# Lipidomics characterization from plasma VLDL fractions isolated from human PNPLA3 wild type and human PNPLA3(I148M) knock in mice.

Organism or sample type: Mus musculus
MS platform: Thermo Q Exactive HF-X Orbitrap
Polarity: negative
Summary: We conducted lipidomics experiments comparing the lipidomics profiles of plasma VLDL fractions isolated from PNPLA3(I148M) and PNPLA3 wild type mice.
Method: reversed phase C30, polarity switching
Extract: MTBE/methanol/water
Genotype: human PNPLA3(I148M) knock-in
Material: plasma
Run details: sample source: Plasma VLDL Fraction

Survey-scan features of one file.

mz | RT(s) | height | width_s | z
514.8939 | 1266 | 8.9e4 | 12 | -
553.5017 | 1266 | 7.9e4 | 4 | -
249.1191 | 1267 | 7.6e4 | 13 | -
608.6074 | 1267 | 6.8e4 | 5 | -
344.0910 | 1268 | 1.1e5 | 35 | -
342.0534 | 1268 | 8.3e4 | 6 | -
248.9372 | 1269 | 1.4e5 | 5 | -
490.8590 | 1269 | 1.1e5 | 11 | -
626.5810 | 1269 | 1.0e5 | 13 | -
609.5859 | 1269 | 9.9e4 | 6 | -
312.9190 | 1269 | 8.7e4 | 7 | -
836.8156 | 1269 | 8.4e4 | 6 | -
400.1091 | 1269 | 8.4e4 | 5 | -
677.6819 | 1269 | 7.2e4 | 15 | -
248.9064 | 1270 | 2.2e5 | 5 | -
852.9644 | 1270 | 1.3e5 | 15 | -
586.8379 | 1270 | 1.1e5 | 40 | -
250.1603 | 1270 | 9.7e4 | 42 | -
247.7948 | 1270 | 9.6e4 | 41 | -
361.1484 | 1270 | 8.8e4 | 19 | -
413.0907 | 1270 | 2.0e5 | 15 | -
484.9551 | 1270 | 1.7e5 | 11 | -
428.1016 | 1270 | 1.3e5 | 65 | -
466.9448 | 1270 | 1.3e5 | 33 | -
514.9219 | 1270 | 1.2e5 | 47 | -
315.0820 | 1270 | 1.1e5 | 80 | -
486.9524 | 1270 | 1.1e5 | 12 | -
315.1036 | 1270 | 9.9e4 | 7 | -
367.9072 | 1270 | 9.8e4 | 24 | -
542.8554 | 1270 | 7.5e4 | 10 | -
584.8413 | 1270 | 6.2e4 | 6 | -
594.9633 | 1270 | 5.8e4 | 6 | -
442.8948 | 1271 | 1.2e5 | 50 | -
204.9701 | 1271 | 1.2e5 | 10 | -
588.8355 | 1271 | 1.0e5 | 30 | -
456.8981 | 1271 | 9.8e4 | 21 | -
386.1302 | 1271 | 9.3e4 | 32 | -
249.2196 | 1271 | 9.2e4 | 7 | -
557.5028 | 1271 | 8.8e4 | 15 | -
641.5983 | 1271 | 8.5e4 | 11 | -
480.9602 | 1271 | 7.7e4 | 7 | -
471.9430 | 1271 | 6.5e4 | 7 | -
656.8866 | 1272 | 1.4e5 | 21 | -
212.9878 | 1272 | 1.1e5 | 13 | -
300.0818 | 1272 | 1.0e5 | 32 | -
863.8438 | 1272 | 7.7e4 | 4 | -
285.9676 | 1272 | 7.5e4 | 8 | -
208.0726 | 1272 | 6.5e4 | 13 | -
519.9200 | 1272 | 5.6e4 | 7 | -
248.7302 | 1273 | 1.8e5 | 16 | -
314.1092 | 1273 | 1.1e5 | 68 | -
467.9484 | 1273 | 9.6e4 | 30 | -
333.9385 | 1273 | 8.5e4 | 16 | -
772.9589 | 1274 | 1.9e5 | 22 | -
249.2135 | 1274 | 1.4e5 | 42 | -
580.5767 | 1274 | 1.1e5 | 26 | -
262.1238 | 1274 | 8.7e4 | 9 | -
421.9427 | 1274 | 8.0e4 | 20 | -
357.2262 | 1274 | 5.8e4 | 8 | -
598.5489 | 1275 | 1.1e5 | 62 | -
649.6513 | 1275 | 1.0e5 | 20 | -
535.9356 | 1275 | 9.5e4 | 22 | -
556.8721 | 1275 | 8.8e4 | 35 | -
345.9829 | 1275 | 8.7e4 | 10 | -
440.4192 | 1275 | 7.1e4 | 15 | -
315.1428 | 1275 | 6.6e4 | 11 | -
514.8936 | 1275 | 6.2e4 | 4 | -
458.3920 | 1275 | 6.0e4 | 6 | -
492.8564 | 1276 | 1.0e5 | 32 | -
262.9896 | 1276 | 8.2e4 | 14 | -
355.1369 | 1276 | 7.5e4 | 6 | -
608.8470 | 1276 | 6.6e4 | 5 | -
594.5921 | 1276 | 1.2e5 | 53 | -
221.1543 | 1276 | 8.9e4 | 39 | -
269.1401 | 1276 | 8.7e4 | 39 | -
460.8919 | 1276 | 8.0e4 | 28 | -
225.8970 | 1276 | 7.8e4 | 13 | -
548.8824 | 1276 | 7.4e4 | 3 | -
482.4670 | 1276 | 7.0e4 | 4 | -
508.8944 | 1277 | 7.8e4 | 12 | -
229.1082 | 1277 | 6.4e4 | 6 | -
854.9618 | 1278 | 7.6e4 | 9 | -
586.9036 | 1279 | 1.2e5 | 20 | -
304.1268 | 1279 | 9.8e4 | 11 | -
763.6062 | 1279 | 9.4e4 | 11 | -
652.6341 | 1279 | 8.8e4 | 11 | -
249.0230 | 1279 | 8.5e4 | 11 | -
267.0105 | 1279 | 7.3e4 | 6 | -
331.1133 | 1279 | 7.0e4 | 4 | -
457.1670 | 1279 | 7.0e4 | 11 | -
201.1131 | 1280 | 7.6e4 | 10 | -
317.9657 | 1280 | 7.3e4 | 15 | -
248.9286 | 1280 | 7.2e4 | 7 | -
510.4977 | 1280 | 5.0e4 | 7 | -
427.1563 | 1281 | 5.7e4 | 7 | -
525.4713 | 1282 | 1.2e5 | 21 | -
624.6029 | 1282 | 1.2e5 | 35 | -
604.8508 | 1282 | 8.2e4 | 11 | -
329.0974 | 1282 | 8.1e4 | 8 | -
308.9165 | 1282 | 6.1e4 | 14 | -
536.9291 | 1283 | 1.0e5 | 17 | -
538.9268 | 1283 | 8.1e4 | 10 | -
264.0950 | 1283 | 6.5e4 | 5 | -
737.5824 | 1284 | 8.6e4 | 16 | -
249.0141 | 1284 | 1.1e5 | 5 | -
620.8648 | 1284 | 1.0e5 | 28 | -
608.6082 | 1284 | 8.8e4 | 11 | -
213.0991 | 1284 | 7.8e4 | 27 | -
276.1040 | 1284 | 5.6e4 | 8 | -
246.9776 | 1285 | 8.2e4 | 14 | -
407.1452 | 1285 | 6.3e4 | 8 | -
593.5888 | 1286 | 2.2e5 | 39 | -
793.6301 | 1286 | 1.1e5 | 27 | 1
486.4236 | 1286 | 1.0e5 | 28 | -
654.6121 | 1286 | 7.1e4 | 6 | -
231.0485 | 1286 | 5.9e4 | 14 | -
273.1207 | 1287 | 1.1e5 | 89 | -
580.5771 | 1287 | 8.5e4 | 9 | -
808.7848 | 1287 | 8.5e4 | 19 | -
756.9461 | 1287 | 8.4e4 | 6 | -
641.5978 | 1287 | 7.7e4 | 4 | -
680.6666 | 1288 | 9.3e4 | 9 | -
697.6613 | 1288 | 7.3e4 | 8 | -
440.4194 | 1288 | 7.2e4 | 6 | -
548.8832 | 1289 | 6.4e4 | 6 | -
490.8586 | 1289 | 6.2e4 | 10 | -
248.9448 | 1290 | 1.9e5 | 5 | -
467.9485 | 1291 | 1.3e5 | 27 | -
262.1239 | 1291 | 8.6e4 | 9 | -
385.1347 | 1291 | 8.3e4 | 22 | -
346.9974 | 1291 | 7.6e4 | 8 | -
224.9558 | 1292 | 1.4e5 | 14 | -
455.1518 | 1292 | 1.4e5 | 34 | -
613.5663 | 1292 | 1.1e5 | 34 | -
584.9069 | 1292 | 1.1e5 | 19 | -
257.1256 | 1292 | 1.1e5 | 40 | -
248.8275 | 1292 | 8.9e4 | 11 | -
229.1083 | 1292 | 7.3e4 | 12 | -
737.7033 | 1292 | 6.5e4 | 5 | -
743.5961 | 1293 | 1.0e5 | 47 | -
468.4512 | 1293 | 7.2e4 | 26 | -
663.6675 | 1294 | 1.3e5 | 47 | -
400.1089 | 1294 | 8.6e4 | 9 | -
367.9070 | 1294 | 7.8e4 | 9 | -
239.1293 | 1294 | 7.3e4 | 10 | -
313.0467 | 1295 | 1.5e5 | 46 | -
253.0891 | 1295 | 9.4e4 | 9 | -
622.8620 | 1296 | 9.8e4 | 16 | -
460.8919 | 1296 | 7.0e4 | 10 | -
383.3537 | 1296 | 6.0e4 | 4 | -
384.0839 | 1297 | 9.2e4 | 13 | -
303.1318 | 1297 | 6.7e4 | 7 | -
365.1352 | 1298 | 9.6e4 | 10 | -
456.8982 | 1298 | 9.3e4 | 25 | -
245.9890 | 1298 | 9.2e4 | 22 | -
508.8937 | 1298 | 8.7e4 | 19 | -
618.8679 | 1298 | 8.0e4 | 14 | -
361.1488 | 1298 | 7.9e4 | 7 | -
758.9437 | 1298 | 7.3e4 | 8 | -
654.6122 | 1298 | 7.0e4 | 6 | -
919.9070 | 1298 | 7.0e4 | 6 | -
237.0876 | 1298 | 6.6e4 | 10 | -
346.8723 | 1299 | 1.9e5 | 7 | -
348.8700 | 1299 | 1.4e5 | 10 | -
836.8160 | 1299 | 9.8e4 | 14 | -
262.0752 | 1299 | 1.3e5 | 26 | -
300.9762 | 1299 | 1.2e5 | 96 | -
606.8491 | 1299 | 1.2e5 | 47 | -
594.9637 | 1299 | 8.9e4 | 14 | -
276.1039 | 1299 | 7.2e4 | 17 | -
426.4047 | 1299 | 6.0e4 | 4 | -
249.2197 | 1300 | 9.1e4 | 11 | -
669.6303 | 1300 | 7.8e4 | 8 | -
248.8306 | 1301 | 9.2e4 | 21 | -
586.9034 | 1301 | 9.2e4 | 14 | -
524.5134 | 1301 | 8.0e4 | 15 | -
246.1213 | 1302 | 8.8e4 | 16 | -
490.8591 | 1302 | 8.0e4 | 8 | -
840.9467 | 1303 | 8.5e4 | 10 | -
702.5891 | 1303 | 6.7e4 | 8 | -
494.9717 | 1303 | 6.2e4 | 5 | -
202.9181 | 1304 | 1.0e5 | 10 | -
333.9387 | 1304 | 7.8e4 | 9 | -
725.6925 | 1304 | 7.2e4 | 9 | -
501.4420 | 1304 | 6.0e4 | 4 | -
372.1271 | 1305 | 7.6e4 | 6 | -
255.1099 | 1305 | 6.6e4 | 7 | -
620.8647 | 1306 | 8.2e4 | 25 | -
294.9532 | 1306 | 7.7e4 | 13 | -
446.9064 | 1306 | 7.3e4 | 13 | -
362.8760 | 1306 | 9.7e4 | 10 | -
522.9112 | 1306 | 9.0e4 | 10 | -
838.9493 | 1307 | 1.1e5 | 65 | -
317.9656 | 1308 | 1.0e5 | 13 | -
624.6032 | 1308 | 8.6e4 | 8 | -
652.6344 | 1309 | 1.4e5 | 26 | -
253.0893 | 1309 | 9.6e4 | 7 | -
637.6170 | 1309 | 9.0e4 | 7 | -
265.1480 | 1309 | 8.7e4 | 8 | -
358.0862 | 1310 | 1.1e5 | 46 | -
